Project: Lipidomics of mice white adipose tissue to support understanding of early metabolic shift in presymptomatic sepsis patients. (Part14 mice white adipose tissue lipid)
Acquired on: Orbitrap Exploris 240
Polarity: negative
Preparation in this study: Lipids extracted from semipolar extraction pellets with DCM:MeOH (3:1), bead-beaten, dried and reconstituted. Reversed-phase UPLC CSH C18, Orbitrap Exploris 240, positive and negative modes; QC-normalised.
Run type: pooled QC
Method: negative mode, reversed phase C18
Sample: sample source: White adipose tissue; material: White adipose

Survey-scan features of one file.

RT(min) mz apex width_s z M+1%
4.45 568.089 3.6e5 6 1 49
4.46 593.122 3.1e6 5 1 51
4.46 1025.161 2.0e6 4 1 103
4.46 1116.212 1.6e6 4 1 87
4.46 1115.211 1.3e6 4 - -
4.46 684.136 6.3e5 5 1 51
4.46 567.087 5.1e5 10 - -
4.46 935.111 4.8e5 9 - -
4.46 1332.173 4.8e5 5 1 95
4.46 611.132 4.1e5 8 - -
4.46 937.111 3.5e5 8 - -
4.47 639.127 3.4e6 5 1 58
4.47 683.135 8.7e5 5 - -
4.47 739.052 5.1e5 5 1 76
4.47 881.083 4.7e5 4 1 74
4.47 739.013 4.1e5 5 1 52
4.47 772.026 3.4e5 10 1 70
4.48 784.050 3.1e6 6 1 53
4.48 727.102 1.6e6 6 1 63
4.48 729.023 4.4e5 5 1 50
4.48 769.147 4.3e5 6 - -
4.48 813.974 4.2e5 6 1 61
4.48 761.997 3.5e5 10 1 60
4.49 654.302 2.4e6 5 1 29
4.49 755.961 1.6e6 10 1 53
4.49 753.963 1.2e6 6 1 64
4.49 788.076 1.2e6 6 1 61
4.49 778.012 1.0e6 11 1 32
4.49 824.004 7.3e5 6 1 72
4.49 780.046 4.4e5 6 1 53
4.50 235.926 3.8e5 15 - -
4.52 799.142 2.1e6 5 1 63
4.52 564.344 1.4e6 5 1 37
4.52 695.129 6.8e5 5 1 50
4.52 714.055 4.9e5 5 1 47
4.52 704.026 4.5e5 4 1 46
4.58 789.144 3.0e6 4 1 73
4.58 715.125 7.2e5 12 - -
4.58 609.154 4.7e5 5 - -
4.58 877.125 4.5e5 6 1 69
4.58 737.016 4.0e5 9 - -
4.58 905.110 3.7e5 5 - -
4.59 759.170 5.0e5 7 1 62
4.59 717.127 3.7e5 3 1 33
4.59 645.130 3.5e5 8 1 67
4.60 669.120 3.1e6 8 1 67
4.60 579.070 2.4e6 12 1 57
4.62 795.146 7.4e5 8 1 77
4.62 754.076 6.7e5 8 - -
4.64 744.047 1.3e6 8 1 61
4.64 725.121 9.6e5 8 1 60
4.64 734.018 7.2e5 8 1 57
4.64 822.166 6.1e5 7 1 61
4.64 886.026 4.7e5 5 - -
4.64 884.034 3.9e5 6 1 77
4.65 858.087 3.7e6 7 1 71
4.65 829.134 2.1e6 7 1 71
4.65 219.845 5.4e5 13 - -
4.65 210.950 3.9e5 13 - -
4.67 206.973 1.5e6 13 - -
4.67 686.476 3.3e5 5 1 42
4.69 912.001 3.5e5 3 1 81
4.69 706.023 3.3e5 3 - -
4.70 758.497 1.6e6 5 1 47
4.70 695.130 6.5e5 2 1 57
4.70 714.054 4.3e5 3 1 42
4.70 891.084 3.8e5 3 - -
4.71 893.085 3.6e6 4 - -
4.71 905.114 8.2e5 3 1 48
4.72 743.138 2.6e6 5 - -
4.72 671.096 2.2e6 6 - -
4.72 744.139 2.0e6 5 1 73
4.72 790.145 1.3e6 4 - -
4.72 791.143 1.3e6 4 1 51
4.73 672.098 1.7e6 5 1 69
4.76 804.100 3.4e6 5 - -
4.76 820.186 3.3e6 9 1 71
4.76 581.139 2.3e6 4 1 51
4.76 822.115 2.2e6 4 1 63
4.76 690.451 1.9e6 5 1 35
4.76 298.047 1.8e6 7 - -
4.76 901.080 1.0e6 7 - -
4.76 505.122 9.4e5 5 - -
4.76 942.067 8.4e5 8 1 68
4.76 200.797 7.3e5 6 - -
4.76 945.065 6.6e5 8 - -
4.76 433.102 6.3e5 5 - -
4.77 805.097 2.8e6 5 1 50
4.77 243.053 2.1e6 5 - -
4.77 821.115 1.9e6 5 - -
4.77 299.044 1.7e6 5 - -
4.77 909.077 1.6e6 5 1 82
4.77 920.029 1.6e6 8 1 58
4.77 507.121 1.5e6 7 - -
4.77 200.802 1.2e6 6 - -
4.77 201.052 1.1e6 5 - -
4.77 931.074 9.9e5 5 - -
4.77 227.493 9.3e5 4 - -
4.77 847.206 9.2e5 6 1 80
4.77 837.174 7.7e5 8 - -
4.77 201.047 7.3e5 5 - -
4.77 930.071 7.0e5 6 - -
4.77 839.174 6.9e5 7 - -
4.78 876.158 3.6e6 14 - -
4.78 805.294 2.5e6 6 - -
4.78 828.196 2.1e6 7 - -
4.78 203.074 2.1e6 6 - -
4.78 201.071 1.3e6 5 - -
4.78 783.188 1.1e6 7 - -
4.78 785.187 1.0e6 7 - -
4.78 784.188 9.9e5 6 - -
4.78 227.022 8.2e5 5 - -
4.78 201.301 8.0e5 5 - -
4.78 227.496 6.9e5 6 - -
4.79 857.115 1.3e6 5 1 87
4.79 918.032 1.0e6 9 1 74
4.79 878.159 6.7e5 12 - -
4.79 886.109 5.7e5 7 - -
4.80 897.082 9.1e5 15 - -
4.80 911.076 7.9e5 8 - -
4.80 900.082 6.4e5 6 - -
4.80 848.087 5.0e5 5 - -
4.81 953.123 1.4e6 4 1 72
4.81 871.184 8.4e5 3 1 53
4.82 713.146 1.4e6 4 - -
4.82 715.149 5.5e5 3 - -
4.82 373.045 4.4e5 4 - -
4.83 759.151 1.3e6 4 1 63
4.83 730.178 9.7e5 13 - -
4.83 732.177 3.6e5 10 - -
4.84 654.302 1.5e6 5 1 35
4.84 729.178 1.2e6 15 - -
4.84 655.158 5.0e5 19 - -
4.84 656.159 4.8e5 10 - -
4.84 447.064 4.0e5 11 - -
4.85 893.155 2.6e6 5 1 90
4.85 877.159 1.6e6 13 - -
4.85 939.160 9.3e5 5 1 87
4.85 715.124 6.6e5 5 1 72
4.86 952.095 3.4e5 4 - -
4.88 902.115 3.0e6 9 1 71
4.89 895.083 2.4e6 11 1 62
4.89 695.129 4.5e5 3 1 40
4.89 542.442 3.6e5 5 - -
4.92 934.067 2.3e6 6 1 78
4.92 857.130 1.7e6 7 - -
4.92 787.148 7.2e5 6 1 68
4.92 203.074 6.8e5 6 - -
4.92 872.063 4.9e5 5 - -
4.93 924.037 2.9e6 7 1 92
4.93 717.104 1.5e6 4 - -
4.93 877.112 1.2e6 6 1 74
4.93 938.091 1.0e6 7 1 60
4.93 791.046 7.7e5 4 - -
4.93 791.238 7.3e5 5 - -
4.93 976.019 6.1e5 5 - -
4.93 445.084 5.9e5 14 - -
4.93 744.226 5.8e5 3 - -
4.93 948.118 4.8e5 6 1 78
4.93 809.134 4.2e5 6 - -
4.93 201.071 4.2e5 6 - -
4.94 779.116 3.5e6 6 1 75
4.94 653.087 2.1e6 5 1 55
4.94 581.049 2.0e6 4 1 43
4.94 203.087 1.6e6 6 - -
4.94 858.131 1.5e6 7 1 71
4.94 905.978 1.4e6 6 1 48
4.94 718.104 1.1e6 5 - -
4.94 903.979 9.0e5 6 1 69
4.94 790.049 8.6e5 5 - -
4.94 719.103 8.3e5 4 - -
4.94 871.006 7.4e5 7 1 60
4.94 974.019 5.8e5 3 - -
4.94 311.169 5.7e5 16 - -
4.94 1489.286 5.4e5 3 - -
4.94 599.060 4.1e5 5 - -
4.94 815.140 3.4e5 6 - -
4.95 849.111 2.0e6 5 1 72
4.95 806.134 1.4e6 6 1 72
4.95 870.009 5.7e5 6 - -
4.95 730.085 5.3e5 9 1 51
4.95 889.056 4.4e5 11 - -
4.95 881.035 3.8e5 7 - -
4.95 719.147 3.4e5 5 - -
4.95 890.070 3.3e5 3 - -
4.95 490.999 3.3e5 3 - -
4.96 729.086 5.8e5 10 - -
4.96 869.008 5.7e5 6 - -
4.96 941.088 5.4e5 6 - -
4.96 879.038 5.2e5 7 - -
4.96 880.116 5.1e5 6 1 69
4.96 919.166 3.6e5 7 - -
4.96 932.060 3.3e5 5 - -
4.97 926.035 2.7e6 7 1 58
4.97 656.068 4.8e5 4 - -
4.97 821.140 4.5e5 3 - -
4.97 521.082 3.7e5 4 - -
4.97 930.060 3.4e5 7 - -
4.98 699.185 1.2e6 5 1 62
4.98 690.449 4.0e5 4 - -
4.98 878.033 3.9e5 3 - -
4.98 657.067 3.6e5 7 - -
4.99 242.944 5.5e5 79 - -
4.99 910.023 4.8e5 5 1 55
4.99 828.093 3.8e5 5 - -
4.99 908.025 3.8e5 6 - -
5.02 795.169 1.0e6 7 - -
5.02 371.066 8.9e5 6 - -
5.02 794.169 7.7e5 5 - -
5.02 898.081 3.3e5 7 1 37
5.03 920.031 6.0e5 5 - -
5.04 793.171 6.8e5 3 - -
5.06 848.057 1.1e6 6 1 68
5.06 858.086 9.8e5 9 1 73
5.06 579.070 7.0e5 10 1 58
5.06 829.134 5.2e5 9 1 74
5.06 759.171 3.5e5 10 - -
5.09 1007.148 5.4e5 5 1 75
5.10 893.155 2.0e6 6 1 85
5.10 939.161 5.9e5 6 1 87
5.11 917.098 6.9e5 5 1 77
5.11 929.968 6.6e5 5 1 62
5.11 839.083 6.1e5 5 1 80
5.11 927.971 5.3e5 5 1 72
5.11 922.080 4.9e5 10 1 74
5.11 921.078 3.4e5 5 - -
5.13 849.111 2.6e6 5 1 78
5.13 666.450 2.4e6 6 1 46
5.13 727.110 1.2e6 8 - -
5.13 937.999 5.1e5 5 1 89
5.13 991.097 4.5e5 5 1 67
5.13 989.099 3.9e5 6 1 94
5.13 952.049 3.5e5 8 1 69
5.13 731.066 3.3e5 5 - -
5.14 817.157 2.3e6 6 1 77
5.14 999.129 2.1e6 5 1 90
5.14 728.109 1.8e6 8 1 65
5.14 655.064 8.3e5 8 - -
5.14 670.121 7.7e5 10 - -
5.14 1067.114 5.5e5 6 1 86
5.14 864.072 4.0e5 5 1 79
5.14 1079.985 3.6e5 6 1 71
5.14 1089.016 3.5e5 5 1 107
5.15 704.026 3.0e6 9 1 53
5.15 738.135 1.1e6 8 1 58
5.15 669.121 1.0e6 12 - -
5.15 667.135 1.0e6 8 1 55
5.15 798.102 9.1e5 5 1 50
5.15 662.084 4.2e5 7 1 65
5.15 863.072 4.0e5 7 - -
5.15 219.845 4.0e5 16 - -
5.15 693.998 4.0e5 8 1 53
5.15 657.065 3.7e5 8 1 51
5.16 745.116 1.9e6 7 1 68
5.16 788.074 1.6e6 5 1 60
5.16 769.146 1.2e6 5 1 56
5.16 708.021 1.1e6 8 1 44
5.16 371.066 9.6e5 12 1 29
5.16 689.156 7.0e5 5 1 62
5.16 778.044 6.4e5 5 1 72
5.16 325.184 5.3e5 12 - -
5.16 695.995 4.6e5 9 1 56
5.16 609.135 4.4e5 5 1 43
5.16 767.173 4.4e5 5 1 62
5.16 716.174 4.3e5 5 1 68
5.16 699.185 4.1e5 4 1 59
5.17 653.180 2.1e6 5 1 53
5.17 461.116 1.8e6 8 1 39
5.17 764.037 7.8e5 8 1 53
5.17 792.073 6.0e5 5 1 50
5.17 623.168 5.1e5 6 1 62
5.17 774.066 4.9e5 6 1 67
5.17 533.156 4.2e5 5 1 54
5.17 288.936 3.3e5 29 - -
5.18 579.161 9.2e5 6 1 57
5.18 731.176 8.5e5 6 1 44
5.18 210.950 3.6e5 16 - -
5.19 925.054 9.2e5 7 - -
5.19 818.066 7.4e5 8 1 67
5.19 799.141 6.3e5 8 1 76
5.19 656.066 5.2e5 8 - -
5.19 808.037 4.8e5 8 1 65
5.19 712.059 3.4e5 8 - -
5.19 256.955 3.3e5 17 - -
5.20 206.973 1.3e6 18 - -
5.20 916.006 1.1e6 6 1 62
5.20 926.050 1.1e6 6 1 73
5.20 914.009 9.9e5 6 1 72
5.20 924.055 8.9e5 7 - -
5.20 934.082 7.9e5 6 1 79
5.20 463.113 4.9e5 6 - -
5.20 871.142 3.9e5 6 1 76
5.21 996.096 9.9e5 5 1 96
5.21 881.518 7.6e5 6 1 50
5.21 977.170 6.1e5 5 1 95
5.21 949.162 5.3e5 6 1 76
5.21 1006.125 4.7e5 5 1 88
5.22 932.106 4.3e5 6 - -
5.23 235.926 5.0e5 67 - -
5.25 838.011 1.3e6 3 1 53
5.25 755.114 9.2e5 3 1 57
5.25 774.037 7.2e5 3 1 48
5.25 848.040 6.8e5 3 1 66
5.25 595.100 6.4e5 8 1 53
5.25 829.117 6.4e5 3 1 53
5.25 784.067 4.9e5 3 1 67
5.25 780.518 3.8e5 6 - -
5.27 716.466 1.8e6 6 1 40
5.27 829.980 3.7e5 3 - -
5.28 831.111 9.8e5 12 - -
5.28 836.035 9.1e5 8 - -
5.28 834.109 3.8e5 3 - -
5.29 863.102 1.5e6 8 1 42
5.30 203.074 1.0e6 5 - -
5.30 877.039 7.5e5 8 - -
5.30 201.071 4.7e5 6 - -
5.30 928.012 4.5e5 7 - -
5.31 203.087 2.1e6 7 - -
5.31 833.034 1.9e6 8 1 75
5.31 815.141 1.4e6 7 - -
5.31 849.111 6.2e5 6 - -
5.31 850.114 5.7e5 6 - -
5.31 828.151 4.4e5 8 - -
5.31 593.123 4.4e5 7 - -
5.31 901.039 4.3e5 8 1 89
5.32 744.209 2.0e6 6 1 73
5.32 802.121 9.5e5 7 1 81
5.32 866.006 8.7e5 7 1 67
5.32 891.007 8.6e5 7 - -
5.32 884.027 8.4e5 5 - -
5.32 744.026 7.3e5 5 - -
5.32 930.013 5.1e5 6 - -
5.32 829.152 4.2e5 4 - -
5.33 833.113 8.3e5 7 - -
5.33 892.009 8.3e5 5 - -
5.33 893.009 7.9e5 7 1 74
5.33 938.040 5.3e5 7 1 76
5.33 827.093 5.1e5 5 1 82
5.33 1013.089 4.6e5 3 1 82
5.33 948.015 4.2e5 5 - -
5.33 907.974 4.0e5 7 - -
5.34 809.133 3.6e6 8 1 49
5.34 873.999 1.8e6 8 1 48
5.34 785.112 1.0e6 8 - -
5.34 816.143 8.9e5 8 - -
5.34 817.141 8.0e5 7 - -
5.34 837.031 7.3e5 8 - -
5.34 1015.088 5.6e5 8 - -
5.34 851.108 4.1e5 7 - -
5.35 876.036 8.4e5 8 - -
5.37 810.035 6.6e5 5 - -
5.37 745.550 5.3e5 7 - -
5.37 818.069 4.3e5 4 - -
5.38 905.125 5.2e5 8 1 71
5.38 848.544 4.4e5 6 1 63
5.40 924.056 1.0e6 8 1 85
5.40 934.080 6.7e5 5 1 85
5.42 729.178 3.3e6 10 1 68
5.42 835.098 1.7e6 8 - -
5.42 816.037 1.2e6 8 - -
5.42 815.040 1.1e6 8 - -
5.42 727.107 5.8e5 6 1 68
5.42 787.177 4.3e5 7 1 53
5.42 949.161 4.3e5 8 1 80
5.42 240.059 4.2e5 12 - -
5.42 898.560 3.5e5 6 1 66
5.43 655.067 1.4e6 5 1 58
5.43 817.166 1.1e6 6 1 58
5.43 1430.271 4.9e5 6 1 92
5.43 856.180 4.6e5 6 1 70
5.43 983.050 4.1e5 6 1 82
5.43 846.155 3.9e5 7 1 69
5.44 875.146 3.0e6 6 - -
5.44 929.132 3.0e6 6 1 84
5.44 876.146 2.7e6 5 1 81
5.44 1007.148 2.7e6 6 1 95
5.44 842.128 2.7e6 6 1 71
5.44 1020.018 2.5e6 6 1 72
5.44 371.066 1.7e6 5 1 29
5.44 1438.302 9.9e5 6 1 113
5.44 298.047 7.8e5 5 - -
5.44 224.028 6.4e5 5 - -
5.44 985.049 4.7e5 6 1 59
5.44 387.097 4.6e5 7 1 40
5.44 953.208 4.5e5 5 1 90
5.44 836.167 4.4e5 6 1 70
5.44 830.102 3.9e5 10 - -
5.44 863.161 3.6e5 5 1 67
5.44 827.226 3.5e5 6 1 70
5.44 1428.274 3.3e5 6 1 100
5.45 834.097 3.6e6 8 - -
5.45 1028.049 2.5e6 8 1 72
5.45 956.153 2.4e6 6 1 88
5.45 826.066 2.3e6 8 1 44
5.45 939.160 2.1e6 5 1 82
5.45 814.040 2.0e6 8 - -
5.45 1018.020 1.9e6 7 1 89
5.45 1440.301 1.6e6 6 1 78
5.45 812.041 1.6e6 8 1 54
5.45 741.213 1.1e6 5 1 64
